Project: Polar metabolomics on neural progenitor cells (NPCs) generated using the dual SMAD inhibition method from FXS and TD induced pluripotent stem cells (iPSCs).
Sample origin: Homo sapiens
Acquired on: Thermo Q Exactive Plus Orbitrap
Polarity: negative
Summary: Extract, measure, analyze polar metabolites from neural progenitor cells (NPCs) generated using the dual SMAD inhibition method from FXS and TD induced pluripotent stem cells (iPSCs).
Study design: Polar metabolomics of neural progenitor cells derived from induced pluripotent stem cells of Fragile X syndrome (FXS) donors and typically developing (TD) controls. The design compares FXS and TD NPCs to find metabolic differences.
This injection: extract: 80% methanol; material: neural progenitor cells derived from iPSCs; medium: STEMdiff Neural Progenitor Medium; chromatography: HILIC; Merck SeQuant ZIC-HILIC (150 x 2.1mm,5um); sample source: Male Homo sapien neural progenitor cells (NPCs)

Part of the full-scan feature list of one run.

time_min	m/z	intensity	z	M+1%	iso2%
10.00	95.024	1.4e6	-	-	-
10.00	93.008	1.4e6	-	-	-
10.00	189.077	1.4e6	1	12	-
10.00	125.034	1.3e6	-	-	-
10.00	119.024	1.3e6	-	-	-
10.00	187.062	1.3e6	-	-	-
10.00	149.046	1.3e6	-	-	-
10.00	172.062	1.3e6	-	-	-
10.01	402.995	3.1e6	1	10	3
10.03	82.028	3.1e6	-	-	-
10.03	92.024	2.9e6	-	-	-
10.03	81.044	2.3e6	-	-	-
10.03	110.035	1.6e6	-	-	-
10.03	86.023	1.3e6	-	-	-
10.08	254.913	1.9e6	-	-	-
10.10	78.958	8.2e6	-	-	-
10.17	109.039	5.6e6	-	-	-
10.17	259.022	2.5e6	1	7	2
10.24	121.028	2.0e6	-	-	-
10.27	91.029	2.8e6	-	-	-
10.27	123.044	2.3e6	-	-	-
10.27	81.044	1.5e6	-	-	-
10.27	285.073	1.4e7	1	12	2
10.27	401.060	1.3e7	1	12	-
10.27	443.016	1.3e6	1	15	-
10.29	303.083	5.2e7	1	12	2
10.29	489.076	3.9e6	1	17	4
10.29	184.985	3.7e6	1	3	-
10.29	151.037	1.5e6	2	16	-
10.41	106.040	2.6e7	-	-	-
10.41	91.029	4.1e6	-	-	-
10.46	168.980	8.8e6	-	-	-
10.46	94.979	5.6e6	-	-	-
10.53	94.979	5.7e6	-	-	-
10.53	195.007	1.6e6	-	-	-
10.60	106.040	2.6e7	-	-	-
10.60	109.039	8.0e6	-	-	-
10.60	122.035	3.2e6	-	-	-
10.62	91.029	4.3e6	-	-	-
10.62	81.044	2.3e6	-	-	-
10.62	236.023	1.3e6	1	9	-
10.65	78.958	4.5e6	-	-	-
10.70	123.044	2.4e6	-	-	-
10.70	166.974	2.2e6	-	-	-
10.72	88.987	1.3e6	-	-	-
10.77	132.055	4.4e6	-	-	-
10.77	91.029	3.0e6	-	-	-
10.77	611.145	1.6e7	1	26	10
10.79	305.069	2.1e6	2	21	-
10.82	247.057	2.4e6	1	9	1
10.84	96.959	1.1e7	-	-	-
10.86	92.024	2.0e6	-	-	-
10.91	96.959	2.5e7	-	-	-
10.91	174.936	1.3e6	-	-	-
10.93	194.927	4.0e6	-	-	-
10.96	482.962	3.5e6	1	10	-
11.03	294.993	1.3e6	-	-	-
11.05	191.019	5.0e7	1	7	1
11.05	109.039	6.7e6	-	-	-
11.05	132.055	5.7e6	-	-	-
11.05	122.035	3.5e6	1	5	-
11.05	91.029	3.4e6	-	-	-
11.05	173.008	2.7e6	1	7	-
11.05	136.050	2.2e6	-	-	-
11.05	129.018	1.3e6	-	-	-
11.08	111.007	4.3e6	1	6	-
11.15	106.040	3.0e7	-	-	-
11.15	107.035	1.4e7	1	5	-
11.15	338.989	9.5e6	1	7	3
11.15	109.039	8.4e6	-	-	-
11.15	132.055	6.9e6	-	-	-
11.15	91.029	4.5e6	-	-	-
11.15	136.050	3.3e6	1	6	-
11.15	92.024	2.8e6	-	-	-
11.15	105.044	2.5e6	1	6	-
11.15	120.055	2.5e6	-	-	-
11.15	118.040	2.3e6	-	-	-
11.15	124.050	1.9e6	-	-	-
11.15	81.044	1.9e6	-	-	-
11.20	128.034	2.7e6	-	-	-
11.29	123.044	2.3e6	-	-	-
11.37	106.040	2.0e7	-	-	-
11.39	78.958	2.3e6	-	-	-
11.39	304.079	2.0e6	1	11	-
11.44	94.979	5.7e6	-	-	-
11.44	109.039	5.2e6	-	-	-
11.46	89.023	4.0e6	-	-	-
11.49	123.044	2.2e6	-	-	-
11.56	422.088	2.2e6	1	15	3
11.58	106.040	1.7e7	-	-	-
11.58	78.958	2.1e6	-	-	-
11.68	109.039	6.9e6	-	-	-
11.68	132.055	6.4e6	-	-	-
11.68	91.029	3.4e6	-	-	-
11.80	91.029	3.0e6	-	-	-
11.85	109.039	5.8e6	-	-	-
12.04	105.044	1.5e6	-	-	-
12.33	106.040	1.7e7	-	-	-
12.33	94.979	6.0e6	-	-	-
12.33	91.029	2.7e6	-	-	-
12.33	78.958	1.6e6	-	-	-
12.33	105.044	1.4e6	-	-	-
12.42	172.957	1.3e6	-	-	-
12.50	123.044	2.3e6	-	-	-
12.59	320.062	5.5e7	1	13	2
12.59	109.039	6.5e6	-	-	-
12.60	302.052	2.2e7	1	12	2
12.60	342.044	2.5e6	-	-	-
12.61	240.051	4.3e6	1	11	2
12.61	91.029	3.6e6	-	-	-
12.61	110.023	1.7e6	-	-	-
12.66	91.029	3.2e6	-	-	-
12.69	121.028	1.8e6	-	-	-
12.78	145.097	1.5e6	-	-	-
12.93	106.040	1.6e7	-	-	-
13.02	106.040	2.4e7	-	-	-
13.02	107.035	1.2e7	-	-	-
13.02	109.039	8.5e6	-	-	-
13.02	132.055	5.8e6	-	-	-
13.02	91.029	4.1e6	-	-	-
13.02	122.035	3.4e6	1	6	-
13.02	136.050	3.1e6	-	-	-
13.02	134.035	2.7e6	-	-	-
13.02	92.024	2.6e6	-	-	-
13.02	105.044	2.2e6	-	-	-
13.02	93.008	1.4e6	-	-	-
13.02	90.008	1.3e6	-	-	-
13.04	172.957	3.0e6	-	-	-
13.07	173.103	1.1e7	1	7	-
13.12	131.081	2.1e6	-	-	-
13.12	195.085	1.3e6	-	-	-
13.14	132.055	4.5e6	-	-	-
13.19	172.957	3.4e6	-	-	-
13.26	106.040	1.7e7	-	-	-
13.59	136.050	1.5e6	-	-	-
13.88	132.055	5.2e6	-	-	-
13.88	91.029	3.2e6	-	-	-
14.03	106.040	1.6e7	-	-	-
14.20	122.035	2.9e6	-	-	-
14.29	106.040	2.4e7	-	-	-
14.29	145.051	5.0e6	-	-	-
14.29	91.029	3.9e6	-	-	-
14.29	136.050	3.4e6	-	-	-
14.29	131.035	3.0e6	-	-	-
14.29	92.024	2.7e6	1	6	-
14.29	107.024	2.2e6	1	4	-
14.29	93.008	1.6e6	-	-	-
14.34	123.044	2.4e6	-	-	-
14.92	91.029	3.2e6	-	-	-
15.04	106.040	1.9e7	-	-	-
15.04	122.035	3.2e6	-	-	-
15.21	91.029	3.9e6	-	-	-
15.21	105.045	2.0e6	-	-	-
15.23	106.040	2.2e7	-	-	-
15.23	122.035	3.9e6	-	-	-
15.25	121.028	1.9e6	1	5	-
15.37	122.035	3.0e6	-	-	-
15.40	106.040	1.7e7	-	-	-
15.78	171.067	1.9e6	-	-	-
15.81	106.040	2.4e7	1	6	2
15.81	107.035	1.2e7	1	5	-
15.81	83.024	7.9e6	1	3	-
15.81	145.051	5.5e6	1	8	5
15.81	122.035	4.5e6	1	5	-
15.81	91.029	4.2e6	-	-	-
15.81	136.050	3.8e6	1	7	-
15.81	148.051	3.8e6	1	9	3
15.81	131.035	3.4e6	1	7	27
15.81	134.035	3.3e6	1	7	-
15.81	163.062	3.0e6	-	-	-
15.81	92.024	2.9e6	-	-	-
15.81	107.024	2.7e6	1	5	-
15.81	121.051	2.4e6	1	7	-
15.81	108.019	2.3e6	-	-	-
15.81	105.045	2.2e6	1	8	63
15.81	120.055	2.1e6	-	-	-
15.81	175.062	2.0e6	1	10	-
15.81	118.040	2.0e6	1	9	-
15.81	133.051	1.9e6	1	8	-
15.81	157.051	1.9e6	1	9	-
15.81	159.067	1.9e6	1	10	-
15.81	124.050	1.9e6	-	-	-
15.81	93.008	1.8e6	-	-	-
15.81	95.024	1.8e6	-	-	-
15.81	130.040	1.8e6	1	9	13
15.81	110.035	1.6e6	-	-	-
15.81	125.034	1.6e6	-	-	-
15.81	189.077	1.5e6	1	8	-
15.81	147.067	1.5e6	-	-	-
15.81	149.046	1.4e6	1	8	-
15.81	187.062	1.4e6	-	-	-
15.81	162.066	1.4e6	1	9	-
15.81	137.035	1.4e6	-	-	-
15.81	111.019	1.4e6	-	-	-
15.81	161.046	1.4e6	-	-	-
15.81	186.078	1.3e6	1	10	-
15.81	164.046	1.3e6	-	-	-
15.81	90.008	1.3e6	-	-	-
15.90	106.040	1.7e7	-	-	-
16.12	106.040	1.8e7	-	-	-
16.34	106.040	1.8e7	-	-	-
16.36	94.003	1.4e6	-	-	-
16.36	93.008	1.3e6	-	-	-
